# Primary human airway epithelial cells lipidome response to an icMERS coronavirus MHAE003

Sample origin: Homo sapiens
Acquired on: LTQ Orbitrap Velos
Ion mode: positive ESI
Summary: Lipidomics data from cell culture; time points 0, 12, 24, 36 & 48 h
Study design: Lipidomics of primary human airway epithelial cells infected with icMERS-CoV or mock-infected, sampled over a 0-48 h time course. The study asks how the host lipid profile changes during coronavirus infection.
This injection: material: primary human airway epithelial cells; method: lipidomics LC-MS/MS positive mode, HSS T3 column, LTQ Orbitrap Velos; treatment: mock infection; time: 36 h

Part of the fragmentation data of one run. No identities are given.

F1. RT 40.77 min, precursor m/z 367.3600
97.075 (3), 109.135 (4), 111.067 (5), 125.146 (5), 137.148 (3), 139.063 (3), 141.093 (3), 151.134 (4), 153.182 (3), 157.160 (3), 163.198 (4), 165.160 (3), 167.042 (3), 177.228 (3), 191.242 (5), 199.216 (3), 205.206 (3), 213.246 (5), 225.259 (6), 227.211 (5), 239.258 (5), 241.251 (4), 255.248 (9), 269.178 (8), 283.288 (6), 293.323 (3), 297.367 (7), 307.253 (4), 309.212 (3), 311.182 (23), 321.349 (4), 325.268 (3), 331.326 (17), 339.292 (3), 349.310 (100), 350.409 (5)

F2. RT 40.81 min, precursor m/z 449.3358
109.124 (3), 121.094 (2), 123.010 (4), 137.119 (3), 151.143 (3), 179.224 (3), 193.185 (2), 195.216 (1), 207.193 (2), 225.182 (1), 235.256 (1), 249.273 (1), 255.268 (2), 263.280 (2), 267.319 (3), 281.321 (2), 295.263 (2), 307.367 (1), 333.383 (2), 337.190 (3), 355.402 (2), 361.402 (2), 365.249 (2), 373.415 (1), 375.427 (3), 377.444 (2), 389.467 (8), 390.452 (1), 391.437 (6), 393.316 (17), 407.497 (1), 413.427 (11), 419.482 (3), 421.458 (2), 431.434 (100), 433.351 (2)

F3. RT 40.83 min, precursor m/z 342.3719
158.901 (7), 181.193 (6), 207.219 (6), 210.215 (5), 223.088 (10), 227.229 (12), 231.149 (6), 238.192 (7), 240.177 (5), 244.297 (6), 246.170 (9), 257.144 (15), 258.040 (9), 259.039 (7), 264.322 (16), 265.263 (7), 268.281 (24), 281.323 (8), 282.335 (67), 283.261 (18), 285.329 (17), 286.280 (20), 287.193 (42), 297.737 (13), 298.373 (99), 301.174 (9), 306.325 (15), 308.679 (7), 310.364 (13), 313.259 (13), 314.199 (10), 323.375 (8), 325.376 (100), 333.952 (9)

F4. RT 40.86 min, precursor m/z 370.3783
95.080 (2), 111.142 (2), 118.072 (3), 128.043 (2), 142.172 (2), 156.067 (2), 195.022 (7), 216.228 (2), 227.265 (1), 244.260 (2), 269.142 (1), 270.311 (2), 272.298 (2), 283.270 (2), 284.348 (2), 285.258 (1), 287.205 (1), 295.120 (4), 298.340 (5), 300.347 (36), 301.014 (2), 308.260 (2), 310.335 (9), 311.345 (2), 312.293 (5), 322.785 (2), 325.377 (21), 326.405 (7), 328.371 (4), 329.095 (20), 336.373 (1), 343.096 (1), 352.421 (100), 353.342 (22), 354.212 (2), 362.290 (2)

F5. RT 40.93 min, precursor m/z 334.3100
95.055 (6), 101.039 (6), 121.159 (5), 123.137 (17), 125.161 (7), 131.114 (3), 133.123 (4), 151.092 (7), 165.119 (13), 166.187 (6), 167.167 (3), 168.171 (7), 179.076 (13), 197.209 (4), 199.171 (4), 208.258 (17), 222.125 (5), 224.208 (6), 232.265 (4), 240.098 (10), 249.083 (7), 252.248 (4), 262.124 (9), 264.049 (7), 271.179 (6), 274.293 (7), 277.315 (5), 288.301 (6), 290.288 (8), 292.319 (13), 299.192 (4), 302.259 (4), 305.326 (5), 306.382 (11), 316.238 (100), 317.253 (37)

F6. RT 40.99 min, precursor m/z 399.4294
88.121 (2), 110.982 (2), 129.053 (6), 149.117 (3), 175.098 (2), 189.222 (3), 199.057 (16), 203.138 (2), 213.264 (2), 217.195 (2), 231.156 (50), 233.225 (2), 255.175 (32), 259.165 (2), 273.196 (21), 273.802 (3), 285.239 (3), 287.343 (3), 299.177 (100), 300.067 (5), 301.263 (3), 303.330 (2), 311.306 (4), 314.389 (6), 315.360 (3), 325.371 (3), 338.664 (6), 341.342 (3), 343.251 (12), 352.240 (4), 363.383 (3), 371.430 (2), 380.782 (9), 381.425 (95), 382.383 (27), 383.076 (3)

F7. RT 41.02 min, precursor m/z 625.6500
312.354 (49), 313.354 (100), 314.324 (52), 314.947 (3), 565.470 (1), 567.501 (1), 569.404 (5), 607.607 (5)

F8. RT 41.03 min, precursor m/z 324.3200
81.116 (5), 98.065 (2), 109.146 (7), 123.131 (12), 124.148 (2), 125.083 (9), 137.101 (3), 138.107 (3), 139.114 (4), 151.198 (2), 152.163 (4), 178.978 (3), 180.144 (4), 192.076 (3), 193.232 (3), 206.229 (3), 207.238 (7), 226.185 (7), 228.260 (3), 248.184 (3), 250.268 (5), 252.284 (4), 253.250 (6), 254.299 (5), 263.953 (11), 266.250 (4), 268.279 (8), 279.188 (2), 280.339 (5), 281.223 (4), 282.240 (5), 289.276 (2), 296.315 (24), 306.287 (100), 307.326 (22)

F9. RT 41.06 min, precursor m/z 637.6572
326.392 (100), 327.039 (7), 431.364 (1), 577.534 (2), 581.349 (13), 619.658 (4)

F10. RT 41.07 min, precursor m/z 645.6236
334.363 (100), 491.588 (1), 532.458 (3), 533.436 (14), 542.601 (3), 589.426 (2), 598.571 (9), 627.547 (4), 628.443 (3), 630.496 (2), 637.215 (1)

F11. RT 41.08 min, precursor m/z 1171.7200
464.557 (16), 479.427 (48), 563.564 (18), 648.527 (37), 659.191 (44), 737.587 (19), 763.774 (23), 777.698 (27), 801.168 (62), 805.537 (25), 823.562 (13), 825.619 (19), 847.732 (30), 886.641 (7), 888.574 (51), 889.786 (30), 899.633 (31), 909.295 (37), 934.119 (19), 989.845 (26), 997.576 (36), 1041.539 (24), 1061.849 (16), 1069.962 (100), 1084.539 (12), 1086.569 (75), 1097.912 (16), 1110.776 (29), 1113.771 (70), 1114.738 (83), 1128.758 (16), 1135.955 (73), 1143.221 (32), 1154.859 (43)

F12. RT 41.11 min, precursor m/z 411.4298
97.119 (3), 100.124 (18), 109.150 (5), 123.022 (2), 127.152 (4), 201.173 (3), 207.250 (3), 217.121 (8), 233.274 (3), 239.252 (7), 267.318 (4), 271.320 (4), 281.268 (3), 284.307 (5), 285.276 (18), 297.297 (3), 299.317 (6), 312.389 (10), 313.279 (4), 327.370 (7), 337.391 (6), 351.379 (12), 353.421 (6), 354.268 (2), 355.311 (19), 356.078 (3), 366.867 (4), 369.153 (11), 375.379 (6), 376.381 (3), 379.334 (3), 380.656 (4), 382.432 (13), 393.444 (100), 394.314 (16), 395.234 (3)

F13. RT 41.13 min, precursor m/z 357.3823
109.022 (1), 115.070 (2), 133.053 (2), 135.124 (2), 147.128 (2), 149.186 (1), 161.073 (1), 175.154 (2), 193.176 (1), 203.220 (3), 225.915 (1), 231.149 (6), 241.140 (1), 245.303 (9), 255.208 (1), 259.201 (2), 267.320 (2), 269.241 (2), 283.214 (3), 288.202 (1), 295.323 (1), 297.243 (3), 298.252 (1), 299.295 (3), 301.283 (11), 312.369 (100), 313.236 (5), 314.039 (1), 315.109 (2), 316.234 (1), 321.311 (3), 339.325 (43), 340.352 (71), 341.330 (2)

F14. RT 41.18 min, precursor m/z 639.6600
195.140 (2), 312.323 (13), 313.331 (19), 314.369 (12), 326.354 (58), 327.326 (100), 328.316 (62), 329.154 (2), 355.354 (2), 369.309 (2), 383.387 (2), 411.353 (2), 449.500 (2), 481.427 (2), 502.238 (4), 507.491 (2), 513.442 (2), 515.514 (2), 521.559 (2), 527.381 (3), 538.696 (2), 542.623 (2), 551.462 (2), 555.478 (3), 563.690 (2), 565.569 (7), 576.695 (3), 579.556 (19), 581.496 (5), 583.365 (24), 596.876 (2), 607.694 (3), 611.752 (2), 621.571 (19), 622.552 (7), 631.001 (3)

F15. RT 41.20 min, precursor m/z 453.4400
113.050 (2), 143.065 (88), 151.141 (4), 157.104 (2), 183.231 (4), 225.138 (8), 239.198 (3), 267.242 (7), 299.359 (3), 309.291 (6), 312.375 (3), 327.245 (3), 337.357 (2), 341.281 (4), 351.423 (4), 355.349 (3), 369.215 (4), 377.440 (3), 379.396 (4), 381.440 (8), 392.693 (4), 394.405 (7), 395.320 (6), 396.476 (3), 397.428 (8), 407.501 (7), 409.360 (4), 412.270 (3), 417.303 (11), 418.712 (2), 421.418 (11), 422.333 (3), 423.477 (2), 435.395 (100), 436.363 (30), 443.717 (3)

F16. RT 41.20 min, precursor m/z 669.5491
140.106 (1), 180.137 (5), 235.166 (1), 303.228 (2), 347.290 (4), 356.386 (2), 363.273 (3), 389.289 (19), 390.296 (11), 391.305 (1), 403.304 (4), 415.354 (2), 443.384 (3), 454.364 (3), 470.360 (2), 471.366 (20), 475.398 (11), 484.373 (2), 485.383 (7), 486.387 (2), 500.409 (1), 501.413 (100), 502.421 (8), 510.439 (1), 511.447 (1), 515.429 (16), 527.429 (4), 542.403 (8), 557.427 (16), 566.490 (2), 583.491 (14), 596.496 (2), 597.507 (36), 636.520 (2), 654.529 (16), 669.551 (38)

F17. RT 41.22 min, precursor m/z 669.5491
356.376 (3), 363.334 (1), 389.305 (3), 390.321 (8), 391.294 (1), 402.366 (1), 404.341 (2), 454.488 (4), 471.415 (26), 475.570 (3), 484.445 (2), 501.456 (22), 502.503 (9), 503.576 (2), 515.519 (7), 516.497 (2), 527.473 (17), 542.555 (2), 557.478 (100), 558.151 (3), 566.577 (2), 571.538 (2), 582.657 (1), 583.554 (53), 596.573 (4), 597.603 (14), 610.523 (2), 613.530 (5), 636.681 (2), 639.636 (17), 651.592 (5), 652.570 (1), 654.582 (8)

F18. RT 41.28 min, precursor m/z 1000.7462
227.214 (58), 255.231 (100), 256.265 (2), 271.264 (4), 299.311 (6), 315.328 (2), 343.300 (1), 359.261 (4), 387.381 (6), 729.736 (1), 838.793 (1), 982.750 (2), 983.948 (9)

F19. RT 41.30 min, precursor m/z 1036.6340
527.236 (3), 874.749 (100), 875.725 (36)

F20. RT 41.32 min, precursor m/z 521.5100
135.046 (3), 191.181 (5), 195.143 (3), 209.111 (4), 225.083 (2), 239.293 (8), 254.254 (3), 255.258 (3), 265.112 (6), 267.290 (3), 285.212 (3), 296.973 (2), 335.352 (2), 341.321 (7), 351.237 (3), 361.359 (3), 385.294 (4), 395.262 (7), 401.473 (6), 405.421 (2), 421.464 (4), 433.417 (4), 436.103 (4), 447.496 (5), 448.479 (3), 461.425 (14), 463.473 (13), 465.440 (8), 475.567 (6), 477.547 (4), 479.481 (4), 485.549 (10), 489.490 (2), 503.441 (100), 504.565 (25), 521.516 (52)

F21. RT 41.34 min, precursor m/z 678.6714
184.106 (21), 185.116 (3), 186.171 (1), 291.341 (1), 312.389 (100), 336.398 (1), 366.804 (2), 395.480 (1), 464.073 (1), 472.546 (1), 493.515 (2), 504.670 (1), 505.585 (1), 534.419 (1), 537.576 (2), 558.665 (2), 562.486 (1), 590.684 (2), 591.655 (2), 602.752 (1), 604.447 (2), 605.119 (1), 607.659 (2), 618.551 (2), 619.460 (3), 620.615 (7), 621.585 (2), 622.525 (3), 623.526 (5), 631.618 (3), 643.653 (5), 646.230 (2), 660.594 (15), 661.658 (58), 662.566 (6), 669.534 (1)

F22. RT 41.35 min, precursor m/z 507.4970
151.160 (3), 165.150 (1), 179.195 (1), 183.203 (2), 225.235 (2), 227.235 (20), 228.214 (3), 253.291 (3), 255.270 (22), 256.274 (3), 309.330 (2), 311.335 (1), 319.380 (2), 347.424 (2), 433.528 (3), 447.481 (5), 449.540 (3), 450.716 (1), 451.505 (3), 461.520 (6), 462.493 (2), 489.539 (100), 490.488 (4), 498.981 (18)

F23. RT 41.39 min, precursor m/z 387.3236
149.117 (1), 173.086 (9), 201.131 (100), 201.912 (4), 203.212 (1), 219.128 (10), 331.262 (4), 369.385 (8), 370.385 (1)

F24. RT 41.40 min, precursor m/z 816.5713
184.079 (11), 185.051 (2), 227.230 (2), 487.467 (1), 506.535 (1), 520.464 (2), 547.802 (2), 575.997 (2), 617.572 (1), 629.775 (2), 630.692 (1), 631.649 (74), 632.546 (3), 633.499 (1), 657.883 (2), 662.636 (20), 671.654 (2), 675.665 (4), 702.684 (2), 705.002 (3), 718.824 (2), 724.701 (2), 731.474 (1), 740.371 (2), 756.808 (4), 757.717 (4), 772.705 (3), 773.446 (1), 780.700 (14), 781.701 (2), 782.671 (31), 783.672 (2), 798.665 (100), 799.691 (12), 800.504 (1), 808.399 (2)

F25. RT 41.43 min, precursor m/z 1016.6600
227.143 (4), 282.241 (5), 310.336 (5), 426.183 (6), 510.670 (10), 511.559 (8), 528.578 (38), 529.657 (72), 530.671 (57), 601.622 (5), 605.748 (5), 660.050 (6), 670.532 (5), 674.746 (5), 675.523 (5), 690.508 (29), 691.713 (17), 692.742 (25), 711.540 (6), 764.222 (6), 772.666 (6), 778.547 (5), 818.364 (6), 826.739 (5), 852.671 (16), 853.683 (23), 854.934 (100), 855.831 (5), 902.467 (7), 918.105 (8), 929.560 (9), 932.268 (5), 954.742 (8), 998.111 (9), 998.920 (34), 999.904 (9)

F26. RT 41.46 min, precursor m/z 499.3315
387.207 (13), 443.269 (100), 499.332 (18)

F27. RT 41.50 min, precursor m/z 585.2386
211.203 (20), 340.056 (12), 371.249 (2), 419.340 (2), 475.429 (1), 525.534 (1), 527.558 (1), 528.479 (2), 529.441 (5), 566.619 (10), 568.186 (100)

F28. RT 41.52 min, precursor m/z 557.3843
295.264 (4), 299.187 (1), 324.386 (1), 333.370 (1), 351.304 (3), 371.272 (3), 372.347 (2), 391.445 (1), 417.463 (2), 431.387 (1), 435.503 (2), 436.761 (2), 445.399 (6), 458.557 (1), 469.506 (1), 471.695 (1), 472.711 (2), 475.452 (4), 483.556 (2), 493.272 (2), 497.478 (3), 498.575 (1), 499.455 (7), 501.368 (100), 502.277 (3), 504.131 (1), 511.776 (2), 513.573 (4), 515.493 (3), 520.828 (3), 521.643 (4), 522.664 (3), 538.655 (21), 539.573 (48), 540.528 (12), 549.106 (3)

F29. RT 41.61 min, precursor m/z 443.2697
275.207 (1), 300.374 (3), 331.207 (2), 385.384 (2), 387.218 (100), 388.281 (2), 407.423 (1), 424.510 (2), 425.387 (10), 426.439 (5)

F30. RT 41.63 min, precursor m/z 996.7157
227.206 (53), 228.056 (3), 255.230 (100), 255.969 (4), 283.250 (3), 343.237 (2), 387.428 (2), 453.534 (1), 465.465 (1), 487.424 (4), 492.521 (2), 510.565 (11), 513.586 (1), 515.604 (3), 531.631 (2), 541.463 (2), 557.592 (1), 563.687 (1), 619.769 (1), 622.387 (3), 672.639 (2), 688.831 (1), 753.517 (2), 811.629 (1), 834.778 (4), 836.495 (1), 856.752 (1), 868.478 (1), 872.787 (2), 877.750 (2), 911.957 (3), 922.727 (1), 937.180 (1), 961.617 (1), 978.771 (5), 979.932 (19)

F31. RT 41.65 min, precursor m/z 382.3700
97.135 (2), 109.132 (2), 111.069 (3), 113.086 (2), 115.122 (1), 123.088 (1), 137.127 (1), 193.163 (1), 270.323 (35), 305.365 (4), 310.353 (33), 311.249 (2), 312.346 (1), 314.334 (8), 322.368 (20), 323.352 (33), 324.337 (3), 337.356 (2), 338.336 (4), 339.351 (1), 340.423 (100), 341.333 (1), 350.349 (3), 352.394 (3), 363.426 (3), 364.397 (58), 365.298 (9)

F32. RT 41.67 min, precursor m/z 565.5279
183.160 (3), 253.219 (4), 255.096 (3), 281.322 (3), 309.265 (2), 313.202 (3), 335.297 (3), 337.332 (3), 379.400 (3), 417.482 (3), 433.436 (3), 435.356 (3), 437.357 (3), 447.496 (4), 465.342 (3), 477.501 (8), 478.528 (4), 487.552 (2), 491.519 (11), 504.689 (3), 505.583 (17), 506.437 (7), 507.566 (31), 508.474 (7), 509.464 (23), 510.218 (3), 519.621 (6), 529.601 (11), 530.436 (3), 533.564 (3), 535.163 (3), 537.594 (3), 546.605 (10), 547.524 (100), 548.446 (31), 549.529 (3)

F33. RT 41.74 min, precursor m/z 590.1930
124.936 (2), 133.086 (8), 224.143 (3), 247.206 (5), 288.801 (3), 291.231 (5), 386.824 (3), 410.844 (3), 423.805 (3), 426.774 (3), 440.338 (2), 466.694 (2), 486.009 (3), 555.464 (2), 590.193 (100)

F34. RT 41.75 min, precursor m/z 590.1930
291.215 (4), 292.113 (6), 308.292 (8), 323.089 (5), 335.309 (4), 363.335 (4), 403.435 (4), 404.416 (4), 447.302 (4), 473.516 (7), 478.487 (7), 494.519 (4), 501.425 (3), 502.483 (4), 505.357 (10), 517.561 (5), 528.476 (4), 529.516 (15), 530.517 (9), 531.612 (15), 532.568 (11), 533.570 (12), 534.634 (12), 543.693 (5), 544.674 (11), 545.676 (8), 546.667 (4), 553.681 (11), 554.659 (9), 555.595 (4), 559.679 (4), 560.516 (4), 571.608 (67), 572.635 (79), 573.459 (100), 574.591 (4)

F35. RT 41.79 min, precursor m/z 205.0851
93.115 (5), 107.034 (9), 117.993 (3), 121.093 (5), 123.099 (8), 132.009 (2), 134.124 (5), 135.124 (26), 147.029 (9), 148.161 (12), 149.181 (100), 159.152 (11), 162.127 (11), 163.082 (42), 163.952 (7), 169.047 (5), 175.963 (4), 177.102 (20), 187.202 (63), 188.181 (63)

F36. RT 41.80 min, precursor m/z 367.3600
97.012 (2), 109.136 (3), 111.133 (5), 123.114 (5), 125.109 (2), 153.158 (2), 157.188 (2), 163.154 (2), 167.184 (3), 171.206 (2), 181.230 (3), 185.136 (5), 199.252 (4), 209.181 (2), 213.116 (6), 223.263 (4), 241.279 (7), 251.248 (2), 255.232 (9), 265.269 (3), 269.282 (7), 295.343 (2), 297.345 (7), 307.207 (4), 308.328 (2), 309.347 (4), 311.276 (11), 321.395 (6), 323.395 (2), 325.336 (5), 331.409 (16), 349.423 (100), 350.399 (4)

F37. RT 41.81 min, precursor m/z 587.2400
160.111 (1), 203.096 (2), 209.128 (1), 211.076 (15), 213.233 (2), 260.125 (2), 340.180 (2), 341.098 (2), 342.055 (11), 414.288 (1), 445.542 (2), 474.787 (2), 475.453 (2), 500.433 (6), 515.660 (2), 517.049 (1), 527.444 (3), 529.527 (2), 531.519 (2), 542.533 (2), 544.548 (3), 545.436 (1), 549.105 (1), 551.221 (1), 555.688 (2), 556.611 (1), 568.476 (7), 569.458 (30), 570.271 (100), 571.087 (4)

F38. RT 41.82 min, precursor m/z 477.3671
109.089 (4), 137.070 (2), 151.068 (4), 163.183 (2), 177.090 (2), 179.140 (3), 191.191 (2), 271.096 (2), 281.342 (2), 293.294 (3), 309.322 (3), 337.400 (3), 359.373 (2), 361.364 (2), 365.396 (3), 391.422 (2), 393.457 (2), 401.480 (3), 403.458 (4), 407.442 (3), 417.470 (5), 419.428 (8), 420.422 (6), 421.327 (25), 431.439 (11), 432.310 (2), 433.446 (3), 441.395 (9), 442.353 (2), 445.492 (2), 447.456 (4), 449.545 (3), 458.480 (11), 459.451 (100), 460.371 (21), 461.460 (2)

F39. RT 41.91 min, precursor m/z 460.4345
95.110 (2), 99.095 (3), 111.099 (5), 113.111 (21), 121.139 (2), 131.024 (100), 131.910 (4), 137.152 (4), 139.160 (2), 141.176 (3), 146.047 (4), 149.156 (4), 167.213 (3), 169.193 (3), 177.192 (3), 191.176 (4), 205.159 (3), 292.334 (2), 314.670 (2), 315.380 (2), 338.411 (4), 376.421 (2), 377.415 (6), 383.392 (2), 401.290 (2), 402.371 (3), 403.484 (4), 404.323 (9), 415.427 (2), 425.418 (3), 428.493 (2), 432.423 (2), 441.503 (5), 442.469 (25), 443.457 (16)

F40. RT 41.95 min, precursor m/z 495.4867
123.110 (2), 171.196 (3), 177.162 (2), 185.163 (6), 191.236 (2), 211.205 (4), 223.198 (2), 225.233 (4), 239.267 (2), 253.278 (2), 281.017 (3), 301.361 (5), 307.362 (3), 323.402 (5), 339.396 (3), 363.419 (3), 373.449 (2), 374.873 (3), 383.315 (3), 395.486 (2), 397.477 (3), 421.404 (5), 435.480 (14), 436.405 (5), 437.416 (10), 438.513 (5), 439.328 (62), 440.288 (13), 452.704 (2), 459.407 (11), 460.436 (9), 465.446 (3), 477.417 (100), 478.455 (20)
